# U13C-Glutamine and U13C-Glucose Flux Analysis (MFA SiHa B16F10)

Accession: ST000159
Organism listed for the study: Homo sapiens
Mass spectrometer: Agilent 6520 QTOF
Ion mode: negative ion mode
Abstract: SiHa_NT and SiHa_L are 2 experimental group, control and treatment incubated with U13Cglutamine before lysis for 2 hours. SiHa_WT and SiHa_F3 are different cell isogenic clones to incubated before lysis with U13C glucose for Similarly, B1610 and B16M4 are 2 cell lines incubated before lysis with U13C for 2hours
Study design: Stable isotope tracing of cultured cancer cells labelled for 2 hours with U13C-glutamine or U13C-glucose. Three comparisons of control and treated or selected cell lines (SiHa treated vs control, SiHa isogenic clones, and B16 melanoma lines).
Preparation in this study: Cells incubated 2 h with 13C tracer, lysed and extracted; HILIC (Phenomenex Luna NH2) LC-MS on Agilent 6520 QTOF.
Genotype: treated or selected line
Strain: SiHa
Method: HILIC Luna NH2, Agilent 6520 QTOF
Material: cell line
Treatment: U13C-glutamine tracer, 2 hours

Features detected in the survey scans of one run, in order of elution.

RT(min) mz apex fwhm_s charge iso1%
6.01 368.117 1.0e3 13 - -
6.01 202.048 1.0e3 20 - -
6.05 468.153 1.8e3 54 - -
6.05 672.494 1.4e3 63 - -
6.05 803.594 1.3e3 17 - -
6.06 830.590 2.4e3 50 1 54
6.06 157.085 1.0e3 16 - -
6.08 61.989 2.9e3 48 - -
6.08 546.126 1.1e3 13 1 48
6.10 828.584 1.3e3 78 - -
6.11 750.540 2.9e3 71 - -
6.11 853.610 1.2e3 46 - -
6.13 854.593 1.4e3 55 - -
6.15 174.955 1.9e3 21 - -
6.15 831.595 1.3e3 27 - -
6.16 852.607 2.4e3 40 - -
6.16 185.117 1.1e3 16 - -
6.18 192.066 1.1e3 10 - -
6.20 389.310 1.1e3 32 - -
6.23 268.105 2.4e3 16 - -
6.23 302.100 1.1e3 20 - -
6.23 407.153 1.0e3 13 - -
6.25 802.591 2.2e3 59 - -
6.25 352.854 1.0e3 16 - -
6.26 662.223 1.2e3 7 - -
6.28 283.028 2.2e3 40 - -
6.28 868.604 2.1e3 64 - -
6.30 599.314 2.5e3 80 1 38
6.30 192.987 1.1e3 44 - -
6.33 377.089 1.4e3 24 - -
6.35 597.303 2.2e3 69 1 27
6.35 443.130 1.9e3 49 - -
6.35 319.107 1.4e3 23 - -
6.35 310.125 1.2e3 5 - -
6.36 870.594 1.1e3 53 - -
6.38 915.597 2.8e3 41 1 51
6.38 728.523 1.3e3 48 - -
6.38 361.006 1.1e3 39 - -
6.40 292.073 2.3e3 81 - -
6.40 275.105 1.8e3 109 - -
